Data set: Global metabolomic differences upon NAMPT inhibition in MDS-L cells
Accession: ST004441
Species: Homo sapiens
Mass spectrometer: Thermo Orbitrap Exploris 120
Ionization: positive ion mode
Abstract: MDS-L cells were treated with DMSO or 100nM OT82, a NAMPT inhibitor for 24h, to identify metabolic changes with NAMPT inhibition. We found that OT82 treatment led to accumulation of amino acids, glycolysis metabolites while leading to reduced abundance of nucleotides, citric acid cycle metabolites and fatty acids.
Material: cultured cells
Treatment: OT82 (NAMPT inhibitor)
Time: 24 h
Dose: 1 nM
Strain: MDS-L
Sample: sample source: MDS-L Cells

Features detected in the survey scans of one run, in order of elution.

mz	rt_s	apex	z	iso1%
595.382	150	6.5e4	1	40
630.479	150	3.2e5	1	31
369.384	150	7.6e4	-	-
622.390	150	5.1e4	2	69
546.400	150	1.2e5	1	31
597.899	150	1.1e5	2	61
551.356	150	9.2e4	1	33
595.422	150	5.7e4	2	88
600.377	150	5.6e4	2	61
614.484	150	3.1e4	-	-
586.453	151	4.0e5	1	32
591.408	151	2.4e5	1	30
400.379	151	1.2e5	-	-
573.408	151	1.0e5	2	60
575.886	151	1.5e5	2	61
578.364	151	6.5e4	2	72
570.458	151	3.2e4	-	-
409.383	151	3.2e4	-	-
659.477	151	2.8e4	-	-
542.427	151	4.5e5	1	31
547.382	151	2.7e5	1	31
463.303	151	2.0e5	1	25
507.330	151	1.5e5	1	29
523.246	151	1.2e5	1	29
556.351	151	1.0e5	1	32
502.374	151	9.4e4	1	28
502.317	151	5.4e4	-	-
578.348	151	4.0e4	1	56
485.290	151	3.6e4	-	-
498.400	151	5.1e5	1	23
553.873	151	2.1e5	2	57
460.270	151	1.9e5	1	24
551.395	151	1.6e5	2	63
419.277	151	1.4e5	1	22
624.848	151	7.6e4	-	-
458.348	151	7.0e4	1	25
442.353	151	6.0e4	1	25
692.835	151	5.6e4	-	-
526.432	151	5.6e4	-	-
414.321	151	5.4e4	-	-
398.327	151	5.2e4	-	-
486.379	151	4.7e4	-	-
401.382	151	3.6e4	-	-
363.251	152	3.6e5	1	23
503.356	152	3.4e5	1	27
770.851	152	1.0e5	-	-
375.251	152	8.7e4	1	20
386.327	152	5.8e4	-	-
453.168	152	3.8e4	-	-
190.135	152	3.8e4	-	-
459.330	152	3.8e5	1	30
531.860	152	2.5e5	2	60
454.374	152	2.0e5	1	30
529.382	152	1.5e5	2	58
534.338	152	1.2e5	2	61
482.405	152	4.9e4	-	-
545.876	152	2.9e4	-	-
512.325	153	1.8e5	2	56
509.847	153	3.4e5	2	54
507.369	153	2.3e5	2	58
415.303	153	1.9e5	1	24
684.203	153	9.8e4	-	-
410.348	153	8.2e4	-	-
548.314	153	4.4e4	-	-
214.217	153	3.6e4	-	-
438.379	153	3.4e4	-	-
523.863	153	2.8e4	-	-
485.356	153	3.4e5	2	48
463.131	153	3.2e5	1	33
490.311	153	2.5e5	2	44
501.087	153	2.5e5	1	37
445.120	153	2.0e5	1	31
480.157	153	1.8e5	1	32
371.277	153	1.8e5	1	19
534.275	153	1.2e5	1	22
508.189	153	1.1e5	1	40
371.101	153	8.0e4	-	-
511.199	153	6.5e4	-	-
297.082	153	5.8e4	-	-
394.353	153	5.7e4	-	-
223.064	153	5.6e4	-	-
366.321	153	5.3e4	-	-
438.197	153	5.0e4	-	-
550.904	153	4.2e4	-	-
489.106	153	4.0e4	-	-
521.385	153	3.5e4	2	66
487.834	153	4.7e5	2	53
350.327	153	1.1e5	1	22
499.372	153	4.0e4	2	90
501.849	153	3.4e4	2	73
322.295	153	3.1e4	-	-
167.055	153	2.8e4	-	-
327.251	154	2.3e5	1	19
634.877	154	2.2e5	-	-
98.071	154	4.6e4	-	-
760.823	154	4.4e4	-	-
305.269	154	3.4e4	-	-
107.061	154	3.3e4	-	-
468.298	154	2.8e5	2	52
702.864	154	1.8e5	-	-
685.204	154	6.1e4	1	70
388.851	154	4.0e4	-	-
479.836	154	3.8e4	2	43
463.343	154	3.1e5	2	44
722.555	154	6.1e4	1	47
99.055	154	3.7e5	-	-
83.061	154	3.6e5	-	-
87.092	154	2.2e5	-	-
128.118	154	2.0e5	-	-
441.330	154	1.9e5	2	51
123.079	154	1.1e5	-	-
126.103	154	1.1e5	-	-
140.082	154	1.0e5	-	-
838.839	154	8.6e4	-	-
97.076	154	7.1e4	-	-
112.087	154	7.0e4	-	-
283.224	154	6.5e4	-	-
113.107	154	6.3e4	-	-
110.071	154	5.1e4	-	-
122.071	154	3.5e4	-	-
96.068	154	3.2e4	-	-
136.087	154	3.0e4	-	-
138.103	154	2.9e4	-	-
70.065	154	2.7e4	-	-
443.807	155	5.1e5	2	53
113.071	155	3.8e5	-	-
446.285	155	3.0e5	2	48
111.092	155	9.7e4	-	-
502.293	155	6.2e4	-	-
906.826	155	5.6e4	-	-
153.113	155	4.8e4	-	-
712.235	155	4.7e4	-	-
864.626	155	4.1e4	1	47
167.129	155	3.6e4	-	-
524.275	155	2.9e4	-	-
424.272	155	2.8e5	2	57
421.794	155	2.5e5	2	42
110.522	155	6.9e4	-	-
825.555	155	4.2e4	1	61
820.600	156	7.6e4	1	41
776.574	156	1.0e5	1	42
402.259	156	9.8e4	2	43
781.529	156	9.0e4	1	40
378.322	156	3.4e4	-	-
121.966	156	1.4e5	-	-
737.503	157	1.4e5	1	41
675.262	157	9.3e4	1	41
407.656	157	3.5e4	-	-
700.314	157	4.8e5	1	38
727.275	157	4.5e5	1	40
556.442	157	4.2e5	1	32
561.398	157	3.4e5	-	-
795.263	157	1.6e5	1	38
693.476	157	1.5e5	1	56
974.959	157	1.2e5	-	-
863.250	157	1.1e5	1	47
710.395	157	1.1e5	1	40
696.343	157	5.4e4	-	-
584.474	157	5.1e4	1	29
931.238	157	4.8e4	1	51
972.983	157	4.6e4	-	-
680.348	157	4.0e4	1	48
519.378	157	3.0e4	-	-
626.920	157	3.0e4	-	-
688.521	157	2.2e5	1	36
202.135	157	6.9e4	-	-
113.071	157	5.0e5	1	6
85.076	157	4.6e5	-	-
83.061	157	3.8e5	-	-
111.020	157	1.9e5	-	-
128.118	157	1.8e5	-	-
140.082	157	1.6e5	-	-
87.092	157	1.6e5	-	-
123.079	157	1.4e5	-	-
126.103	157	1.0e5	-	-
111.092	157	9.4e4	-	-
171.186	157	9.2e4	-	-
98.071	157	8.2e4	-	-
97.076	157	8.0e4	-	-
163.098	157	6.8e4	-	-
112.087	157	6.6e4	-	-
95.061	157	6.2e4	-	-
604.907	157	5.0e4	1	28
70.065	157	3.0e4	-	-
540.447	158	8.2e4	1	33
644.495	158	3.3e5	1	30
649.450	158	1.8e5	1	40
582.894	158	6.4e4	2	55
580.416	158	3.6e4	2	81
496.421	158	1.9e5	1	30
585.372	158	4.0e4	2	66
452.337	158	3.7e4	-	-
195.123	158	2.7e4	-	-
600.469	158	3.4e5	1	33
605.424	158	2.5e5	1	30
563.359	158	4.2e4	2	53
548.301	159	3.1e5	1	37
531.275	159	2.1e5	1	37
452.395	159	2.0e5	1	27
569.230	159	1.4e5	1	42
560.881	159	6.2e4	2	60
604.364	159	5.4e4	1	40
558.403	159	4.2e4	2	63
574.317	159	4.0e4	1	45
408.368	159	4.7e5	1	23
111.020	159	2.1e5	-	-
145.986	159	1.6e5	-	-
538.868	159	1.0e5	2	58
380.337	159	4.7e5	1	23
363.311	159	1.3e5	1	15
562.401	159	1.1e5	-	-
541.346	159	6.1e4	2	63
536.390	159	6.1e4	2	49
407.277	159	3.8e4	-	-
121.966	160	1.5e5	-	-
510.277	160	2.8e4	-	-
427.246	160	1.5e5	1	33
516.855	160	1.3e5	2	55
450.322	160	1.1e5	1	26
147.984	160	8.5e4	-	-
519.332	160	6.6e4	2	54
151.097	160	3.9e4	-	-
364.342	160	4.1e5	1	23
336.311	160	1.5e5	1	20
514.377	160	7.3e4	2	80
492.364	160	9.3e4	2	55
312.363	160	4.0e4	-	-
113.071	161	4.4e5	1	5
83.061	161	4.0e5	-	-
99.055	161	3.7e5	-	-
494.842	161	1.4e5	2	58
111.092	161	1.1e5	-	-
97.076	161	8.6e4	-	-
497.319	161	8.6e4	2	53
153.113	161	7.5e4	-	-
95.061	161	5.6e4	-	-
70.065	161	3.9e4	-	-
107.061	161	3.6e4	-	-
475.306	161	8.8e4	2	52
472.828	161	1.6e5	2	43
470.351	161	8.4e4	2	50
448.839	161	2.9e4	-	-
429.261	162	5.2e4	1	26
450.815	162	1.4e5	2	50
453.293	162	1.0e5	2	52
448.337	162	6.6e4	-	-
906.826	162	4.7e4	-	-
428.802	163	9.1e4	2	41
319.284	163	5.2e4	-	-
431.280	163	1.0e5	2	37
110.522	163	5.2e4	-	-
99.055	163	1.8e5	-	-
83.061	163	1.4e5	-	-
795.545	163	3.3e4	1	46
703.541	163	3.3e4	-	-
297.240	164	2.1e5	1	17
376.319	164	6.3e4	1	23
409.267	164	6.1e4	2	35
746.566	164	5.6e4	1	54
790.591	164	4.1e4	1	34
343.787	164	4.0e4	-	-
407.277	164	3.6e4	-	-
747.514	164	2.9e4	-	-
658.511	164	1.5e5	-	-
707.492	164	5.7e4	-	-
663.466	164	8.3e4	1	43
751.519	164	3.7e4	1	50
427.246	164	8.1e4	1	21
702.537	164	7.7e4	-	-
450.321	164	5.1e4	-	-
179.093	165	5.8e4	-	-
176.106	165	4.7e4	-	-
160.074	165	4.5e4	-	-
161.082	165	3.8e4	-	-
83.061	165	4.5e5	-	-
126.103	165	1.6e5	-	-
123.079	165	1.4e5	-	-
163.098	165	1.2e5	-	-
112.087	165	1.0e5	-	-
97.076	165	9.6e4	-	-
153.113	165	7.3e4	-	-
155.129	165	4.8e4	-	-
109.076	165	2.9e4	-	-
87.092	165	3.1e5	-	-
111.092	165	1.3e5	-	-
113.107	165	1.0e5	-	-
95.061	165	7.3e4	-	-
96.068	165	6.4e4	-	-
659.514	165	5.8e4	1	25
108.068	165	5.3e4	-	-
72.081	165	5.3e4	-	-
136.087	165	5.1e4	-	-
119.086	165	3.5e4	-	-
70.065	165	3.5e4	-	-
101.108	165	3.4e4	-	-
135.079	165	3.2e4	-	-
138.066	165	2.9e4	-	-
121.064	165	2.9e4	-	-
110.521	166	3.6e4	-	-
570.458	166	3.7e5	1	35
614.484	166	2.7e5	1	32
619.440	166	1.5e5	1	35
125.071	166	6.5e4	-	-
589.902	166	2.8e4	2	67
575.413	166	2.4e5	1	30
553.257	166	1.1e5	1	35
374.303	166	8.0e4	1	26
110.522	166	3.7e4	-	-
528.438	167	2.9e4	-	-
598.489	167	2.9e4	1	28
531.387	167	3.5e5	1	31
110.522	167	5.0e4	-	-
526.432	167	4.8e5	1	36
338.342	167	2.4e5	-	-
121.966	167	1.5e5	-	-
554.463	167	5.2e4	1	30
510.437	168	1.4e5	1	39
567.892	168	5.4e4	-	-
545.876	168	4.4e4	2	54
105.954	168	4.9e4	-	-
760.823	168	4.2e4	-	-
744.852	168	3.6e4	-	-
548.353	168	3.1e4	2	82
822.524	168	3.0e4	1	48
466.410	168	2.7e5	1	27
377.326	168	1.9e5	1	17
425.288	168	1.2e5	1	25
576.332	168	1.0e5	1	42
103.956	168	8.3e4	-	-
746.510	168	7.2e4	-	-
140.068	168	6.5e4	-	-
151.096	168	6.4e4	-	-
339.345	168	6.0e4	-	-
195.123	168	4.3e4	-	-
448.363	168	4.1e4	-	-
768.552	168	3.6e4	-	-
543.398	168	3.2e4	-	-
762.594	168	3.0e4	-	-
350.327	168	2.6e5	1	21
828.810	168	3.0e4	-	-
624.848	169	6.4e4	-	-
523.863	169	6.2e4	2	69
521.385	169	3.9e4	2	76
311.256	169	2.2e5	1	19
504.327	169	3.9e4	2	62
526.340	169	3.2e4	-	-
357.288	169	3.2e4	-	-
501.849	169	5.6e4	2	58
499.372	169	3.5e4	2	47
99.055	170	4.0e5	-	-
83.061	170	3.2e5	-	-
98.071	170	6.4e4	-	-
107.061	170	4.5e4	-	-
537.150	170	8.4e4	1	34
333.300	170	7.7e4	1	22
477.358	170	4.9e4	2	44
575.106	170	3.9e5	1	39
371.101	170	2.1e5	-	-
81.053	170	8.1e4	-	-
563.125	170	7.3e4	1	32
479.836	170	6.7e4	2	53
519.139	170	5.8e4	1	48
372.100	170	5.1e4	-	-
482.314	170	4.7e4	2	63
373.098	170	3.6e4	-	-
429.261	170	3.6e4	-	-
450.379	171	4.0e4	-	-
113.071	171	4.4e5	-	-
83.061	171	3.2e5	-	-
99.055	171	2.9e5	-	-
111.092	171	1.3e5	-	-
113.107	171	6.6e4	-	-
179.093	171	5.4e4	-	-
95.061	171	5.1e4	-	-
169.145	171	4.5e4	-	-
167.129	171	4.4e4	-	-
70.065	171	3.7e4	-	-
457.823	171	6.0e4	2	47
460.301	171	5.1e4	2	52
438.288	172	3.5e4	2	63
502.293	172	3.2e4	-	-
435.810	173	3.8e4	-	-
151.098	173	3.2e4	-	-
89.507	173	1.3e5	-	-
111.092	173	6.7e4	-	-
112.087	173	6.1e4	-	-
113.107	173	6.0e4	-	-
111.020	173	1.5e5	-	-
501.849	173	6.1e4	2	36
499.372	173	2.8e4	2	51
479.836	174	5.5e4	2	51
482.314	174	3.4e4	2	55
99.055	174	3.0e5	-	-
83.061	174	2.9e5	-	-
457.823	175	5.1e4	2	68
716.552	175	3.8e4	1	39
455.345	175	3.4e4	2	47
460.301	175	3.3e4	2	59
111.020	176	1.2e5	-	-
435.810	176	3.8e4	2	54
